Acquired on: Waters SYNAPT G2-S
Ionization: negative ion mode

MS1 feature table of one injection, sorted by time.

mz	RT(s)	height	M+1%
565.806	189	2.2e2	-
670.850	189	2.1e2	-
514.793	189	1.5e2	-
262.853	190	3.1e2	-
358.934	190	2.6e2	-
444.889	190	2.2e2	-
452.883	190	2.1e2	-
682.801	190	2.0e2	-
792.858	191	3.5e2	-
664.831	191	3.2e2	-
236.870	191	2.9e2	-
597.775	191	2.5e2	-
210.950	191	2.0e2	-
610.809	192	4.6e2	-
250.965	192	2.7e2	-
332.878	192	2.3e2	-
624.842	192	1.9e2	-
230.953	192	1.7e2	-
323.220	193	3.3e2	-
451.883	193	2.4e2	-
678.790	193	2.3e2	-
164.896	193	2.1e2	-
552.869	193	1.5e2	-
529.789	194	5.0e2	-
453.927	194	3.4e2	-
284.267	194	2.9e2	-
246.920	194	2.8e2	-
396.891	194	2.1e2	-
646.854	194	2.1e2	-
648.766	194	2.0e2	-
744.776	194	1.8e2	-
379.921	195	3.3e2	-
544.823	195	3.0e2	-
234.874	195	2.7e2	-
742.763	195	2.6e2	-
680.798	195	2.3e2	-
245.895	195	2.1e2	-
670.812	196	3.4e2	-
496.883	196	3.2e2	-
243.947	196	3.1e2	-
